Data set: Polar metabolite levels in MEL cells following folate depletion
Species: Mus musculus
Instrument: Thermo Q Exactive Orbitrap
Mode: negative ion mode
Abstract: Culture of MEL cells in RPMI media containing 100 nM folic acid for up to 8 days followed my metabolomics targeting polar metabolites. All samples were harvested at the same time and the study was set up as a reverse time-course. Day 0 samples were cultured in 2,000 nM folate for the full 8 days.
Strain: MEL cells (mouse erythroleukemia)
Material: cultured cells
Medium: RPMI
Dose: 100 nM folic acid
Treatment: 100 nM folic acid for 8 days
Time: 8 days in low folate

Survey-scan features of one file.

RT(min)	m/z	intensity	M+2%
0.06	122.036	7.2e5	-
0.06	107.037	5.4e5	-
0.08	94.981	9.0e6	-
0.52	89.025	5.5e5	-
0.94	116.960	7.4e5	-
0.97	89.025	5.7e5	-
1.19	94.981	8.9e6	-
1.34	116.960	7.4e5	-
1.37	172.958	6.9e5	-
1.59	94.981	9.8e6	-
1.59	865.510	2.4e6	-
1.59	819.525	1.1e6	-
1.59	834.534	6.9e5	-
1.59	832.519	5.5e5	-
1.61	885.557	2.4e6	27
1.61	883.542	1.8e6	-
1.61	747.523	1.3e6	22
1.61	808.520	8.2e5	-
1.61	782.504	6.3e5	-
1.61	810.537	6.0e5	30
1.61	462.258	5.5e5	-
1.66	764.532	1.4e6	61
1.66	738.514	8.7e5	22
1.66	365.344	7.0e5	-
1.66	762.515	6.0e5	-
1.68	820.577	2.5e6	14
1.68	792.546	1.9e6	20
1.68	818.562	1.2e6	-
1.68	846.594	1.1e6	16
1.68	844.579	5.6e5	-
1.68	313.079	5.5e5	-
1.71	283.265	6.5e6	2
1.71	281.249	1.6e6	-
1.71	89.025	6.6e5	-
1.73	298.944	1.8e7	4
1.73	255.234	1.2e7	1
1.73	374.246	1.0e7	3
1.73	265.148	1.1e6	-
1.73	315.291	7.5e5	-
1.78	205.160	1.3e6	-
1.80	239.060	1.5e6	-
1.83	277.145	6.1e5	-
1.85	293.177	4.5e6	2
1.85	199.171	6.4e5	-
1.85	584.360	5.3e5	-
1.88	582.344	6.2e5	-
1.90	556.328	1.3e6	7
1.92	185.155	7.0e5	-
1.95	157.124	8.7e6	-
1.95	498.291	6.4e5	-
1.97	165.041	5.6e6	6
2.00	171.140	1.2e7	-
2.00	228.197	1.1e6	-
2.04	143.108	5.7e6	-
2.07	94.981	1.0e7	-
2.07	242.177	6.3e6	-
2.07	448.308	8.1e5	6
2.12	94.981	1.0e7	-
2.14	129.092	4.8e6	-
2.16	231.124	9.3e5	-
2.19	187.008	1.5e6	5
2.19	237.125	1.4e6	-
2.19	254.698	7.0e5	-
2.21	115.077	6.0e6	-
2.21	129.056	2.8e6	-
2.21	185.028	1.0e6	-
2.21	241.145	5.4e5	-
2.24	94.981	6.4e6	-
2.46	213.964	5.9e5	8
2.60	91.022	3.4e6	3
2.73	94.981	9.8e6	-
2.73	83.014	1.7e6	-
2.73	371.061	7.7e5	5
2.85	144.031	9.0e5	-
2.87	101.061	5.9e5	-
2.92	94.981	1.1e7	-
3.00	121.041	1.0e6	-
3.02	166.055	9.7e5	-
3.09	121.030	8.4e6	-
3.21	353.050	6.2e6	4
3.31	122.968	5.3e5	-
3.39	116.960	6.2e5	-
3.46	89.025	1.1e6	-
3.46	161.010	7.7e5	-
3.48	166.055	9.9e5	-
3.56	122.968	5.4e5	-
3.61	95.980	6.4e5	-
3.63	111.020	3.7e6	-
3.68	94.981	1.2e7	-
3.68	95.980	6.2e5	-
3.68	137.036	5.7e5	-
3.70	168.067	1.6e6	-
3.87	95.980	6.5e5	-
3.87	122.968	5.4e5	-
3.90	111.009	1.4e6	-
4.05	94.981	1.2e7	-
4.12	166.055	1.1e6	-
4.12	89.025	7.8e5	-
4.17	95.980	6.4e5	-
4.27	75.009	6.5e5	-
4.29	178.051	3.2e6	-
4.31	111.009	1.5e6	-
4.31	132.013	7.2e5	-
4.34	95.980	6.6e5	-
4.36	75.009	8.3e5	-
4.36	128.036	5.8e5	-
4.41	111.009	1.6e6	-
4.41	132.013	9.5e5	-
4.41	87.009	8.3e5	-
4.41	103.004	6.7e5	-
4.48	218.104	7.5e6	1
4.56	94.981	1.3e7	-
4.56	95.980	7.0e5	-
4.58	111.009	1.7e6	-
4.58	172.958	1.4e6	-
4.58	85.030	8.1e5	-
4.58	99.009	6.4e5	-
4.58	232.925	6.0e5	-
4.60	89.025	2.8e6	-
4.60	166.055	1.2e6	-
4.60	221.031	1.1e6	2
4.60	76.970	6.5e5	-
4.60	73.030	6.1e5	-
4.60	243.081	5.7e5	-
4.63	117.020	2.8e6	-
4.68	115.071	1.2e6	-
4.70	379.017	1.0e6	5
4.70	161.010	9.5e5	-
4.70	85.030	7.8e5	-
4.73	189.005	1.9e6	2
4.73	99.009	6.7e5	-
4.75	94.981	1.3e7	-
4.82	111.009	1.6e6	-
4.87	170.092	7.8e5	-
4.87	130.023	6.8e5	-
4.89	164.072	1.1e7	1
4.92	174.099	9.4e6	-
4.92	173.096	7.7e5	-
4.94	94.981	1.1e7	-
4.97	94.981	1.1e7	-
5.01	95.980	5.7e5	-
5.28	94.981	1.1e7	-
5.31	144.031	9.0e5	-
5.33	89.025	2.4e6	-
5.40	85.030	8.8e5	-
5.43	111.009	1.8e6	-
5.52	85.030	9.9e5	-
5.55	130.088	3.9e7	-
5.55	89.025	8.8e6	-
5.55	137.105	8.0e6	-
5.55	131.091	2.6e6	-
5.55	100.986	1.8e6	-
5.55	144.031	9.5e5	-
5.57	99.009	7.0e5	-
5.57	95.980	5.8e5	-
5.64	294.994	9.2e5	-
5.67	111.009	1.9e6	-
5.67	166.055	1.1e6	-
5.69	89.025	9.0e6	-
5.69	128.036	8.5e5	-
5.83	111.009	2.0e6	-
5.83	128.036	1.4e6	-
5.83	208.986	6.7e5	-
5.91	131.091	1.3e6	-
5.93	125.047	7.0e5	-
5.98	131.091	1.7e6	-
6.00	100.986	1.2e6	-
6.03	137.105	4.7e6	-
6.03	128.036	1.6e6	-
6.05	173.010	3.5e6	-
6.05	85.030	1.3e6	-
6.05	142.999	9.3e5	-
6.07	112.988	1.9e6	-
6.07	130.023	1.1e6	-
6.10	145.015	1.1e6	-
6.17	87.009	5.3e5	-
6.19	85.030	2.2e6	-
6.22	94.981	2.9e6	-
6.27	148.044	1.4e6	-
6.29	177.041	1.1e6	-
6.29	100.004	6.1e5	-
6.29	200.021	5.8e5	-
6.31	99.009	4.8e6	-
6.31	145.015	2.2e6	-
6.31	102.020	1.9e6	-
6.31	194.992	7.0e5	-
6.31	71.014	5.6e5	-
6.34	112.988	4.4e6	-
6.34	85.030	3.0e6	-
6.34	117.020	1.1e6	-
6.34	83.014	9.0e5	-
6.36	129.020	4.0e7	1
6.36	191.020	2.8e7	1
6.36	190.036	8.3e6	1
6.36	347.027	7.2e6	3
6.36	111.009	6.9e6	-
6.36	226.997	6.9e6	-
6.36	391.034	6.5e6	4
6.36	383.048	6.4e6	3
6.36	142.999	3.9e6	-
6.36	228.994	2.3e6	-
6.36	365.038	2.2e6	-
6.36	289.038	2.1e6	-
6.36	189.005	2.0e6	-
6.36	203.083	1.7e6	-
6.36	390.038	1.7e6	-
6.36	381.032	1.3e6	-
6.36	364.053	1.2e6	4
6.36	87.009	9.7e5	-
6.36	101.025	9.0e5	-
6.39	173.010	1.3e7	1
6.39	147.030	8.3e6	1
6.39	401.059	8.9e5	-
6.39	165.041	7.8e5	-
6.41	233.031	1.4e7	-
6.41	99.009	4.5e6	-
6.41	163.025	6.6e5	-
6.43	409.044	9.4e5	-
6.46	89.025	8.0e6	-
6.46	148.044	2.1e6	-
6.46	94.981	1.9e6	-
6.46	154.058	1.5e6	-
6.46	187.042	7.0e5	-
6.48	99.009	4.2e6	-
6.63	94.981	1.7e6	-
6.67	130.088	6.1e5	-
6.70	119.035	7.5e5	-
6.72	222.099	1.2e6	-
6.77	145.015	9.6e5	-
6.77	100.004	5.9e5	-
6.80	155.002	1.3e6	-
6.89	141.017	9.5e5	-
6.92	128.036	2.0e6	-
6.94	119.035	9.5e5	-
6.99	100.004	7.0e5	-
7.13	141.017	1.5e6	-
7.13	155.002	1.3e6	-
7.13	116.072	1.2e6	-
7.13	119.035	1.1e6	-
7.13	201.026	1.1e6	17
7.13	292.032	8.1e5	3
7.17	320.063	2.8e6	-
7.17	302.053	1.6e6	-
7.17	100.004	8.5e5	-
7.17	279.063	6.7e5	-
7.17	72.993	5.8e5	-
7.21	128.036	2.9e7	1
7.21	146.046	2.2e6	-
7.21	309.074	1.2e6	-
7.25	254.016	1.6e7	2
7.25	236.005	3.7e6	2
7.25	350.110	3.4e6	-
7.25	203.020	1.1e6	-
7.25	260.078	9.5e5	-
7.25	253.032	5.7e5	-
7.28	116.072	5.3e6	-
7.28	122.086	3.1e6	-
7.28	89.025	1.1e6	-
7.28	75.009	7.8e5	-
7.32	87.009	9.7e5	-
7.36	85.030	1.1e6	-
7.36	173.057	9.6e5	-
7.40	391.034	1.5e6	4
7.40	112.988	1.1e6	-
7.44	114.056	2.1e7	-
7.44	120.070	1.5e6	-
7.44	130.023	1.1e6	-
7.44	115.004	7.9e5	-
7.47	191.020	2.4e7	1
7.47	85.030	1.1e6	-
7.55	87.009	9.6e5	-
7.55	166.055	7.2e5	-
7.59	85.030	1.0e6	-
7.59	145.015	9.9e5	-
7.66	180.067	7.5e6	1
7.66	159.030	8.0e5	-
7.70	94.981	7.0e6	-
7.70	190.094	3.9e6	-
7.70	99.009	1.2e6	-
7.70	130.015	8.1e5	-
7.74	130.023	7.7e5	-
7.78	105.020	1.7e6	-
7.86	85.030	1.0e6	-
7.86	117.020	7.9e5	-
7.89	130.023	8.1e5	-
7.93	403.557	1.6e6	-
7.93	87.009	1.0e6	-
7.93	254.698	9.7e5	-
7.93	808.125	6.6e5	12
7.97	94.981	7.2e6	-
7.97	117.020	7.9e5	-
8.01	401.059	5.8e5	-
8.05	130.015	1.1e6	-
8.09	135.030	1.7e6	-
8.09	100.986	1.4e6	-
8.13	117.020	8.5e5	-
8.24	287.053	3.6e6	2
8.24	172.958	6.5e5	-
8.28	87.009	1.0e6	-
8.32	94.981	7.4e6	-
8.32	145.015	1.5e6	-
8.36	133.015	7.9e5	-
8.36	166.055	6.4e5	-
8.36	218.031	5.7e5	-
8.40	211.002	4.5e6	-
8.40	355.053	6.0e5	-
8.40	103.004	5.6e5	-
8.43	165.041	9.7e6	1
8.43	245.044	5.4e6	2
8.43	163.025	3.0e6	-
8.47	135.030	3.5e7	1
8.47	279.054	4.8e6	-
8.47	335.044	2.0e6	-
8.47	309.064	1.4e6	-
8.47	278.057	1.2e6	-
8.47	307.049	6.7e5	-
8.51	327.058	2.8e6	-
8.51	252.055	1.9e6	-
8.51	112.988	1.3e6	-
8.51	272.944	9.3e5	-
8.55	111.009	3.8e6	-
8.55	270.947	9.2e5	-
8.55	197.808	6.1e5	-
8.59	142.999	8.3e6	-
8.63	227.008	9.0e5	-
8.66	96.970	2.8e7	-
8.66	92.928	2.0e6	-
8.66	294.994	7.1e5	-
8.70	180.991	2.2e6	34
8.70	94.925	1.5e6	-
8.70	128.892	1.1e6	-
8.70	130.890	1.1e6	34
8.74	145.015	1.1e8	1
8.74	118.051	2.9e6	-
8.74	214.997	2.2e6	-
8.74	115.004	2.2e6	-
8.74	208.935	1.5e6	-
8.74	326.066	7.8e5	-
8.74	72.943	7.6e5	-
8.74	319.007	6.3e5	-
8.74	290.089	5.9e5	-
8.74	210.932	5.3e5	-
8.78	244.023	4.1e6	31
8.78	161.010	1.5e6	-
8.78	144.007	1.4e6	-
8.78	227.007	9.2e5	-
8.78	216.994	7.0e5	-
8.78	170.834	6.2e5	-
8.78	145.019	5.6e5	-
8.81	226.997	1.8e8	34
8.81	215.033	6.0e7	35
8.81	96.970	3.0e7	-
8.81	208.986	2.1e7	34
8.81	173.010	1.8e7	1
8.81	142.999	1.6e7	-
8.81	98.967	1.2e7	-
8.81	147.030	1.1e7	-
8.81	118.051	1.0e7	-
8.81	226.013	9.4e6	32
8.81	99.009	7.1e6	-
8.81	128.036	5.5e6	-
8.81	135.030	4.9e6	-
8.81	111.009	4.9e6	-
8.81	112.988	2.9e6	-
8.81	87.009	2.4e6	-
8.81	206.031	2.1e6	-
8.81	105.020	2.1e6	-
8.81	117.020	1.9e6	-
8.81	85.030	1.9e6	-
8.81	130.015	1.6e6	-
8.81	174.041	1.5e6	-
8.81	308.100	1.4e6	-
8.81	245.007	1.3e6	-
8.81	71.014	8.0e5	-
8.81	223.997	6.2e5	-
8.85	154.063	4.9e6	-
8.85	89.025	2.6e6	-
8.85	226.985	1.2e6	-
8.85	226.988	1.2e6	-
8.85	123.062	1.1e6	-
8.85	84.009	7.2e5	-
8.85	88.004	6.9e5	-
8.89	292.073	3.8e7	33
8.89	242.080	1.3e7	1
8.89	163.074	2.8e6	-
8.89	549.176	1.1e6	38
8.89	132.868	8.2e5	-
8.89	197.808	7.8e5	-
8.89	378.099	7.4e5	-
8.89	367.107	6.5e5	-
8.89	350.032	5.8e5	-
8.93	195.811	5.5e5	-
8.96	318.097	3.5e7	2
8.96	171.007	2.3e7	-
8.96	256.096	3.7e6	-
8.96	197.023	3.3e6	-
8.96	88.041	1.6e6	-
8.96	382.552	1.1e6	-
8.96	113.025	1.0e6	-
8.96	428.111	1.0e6	-
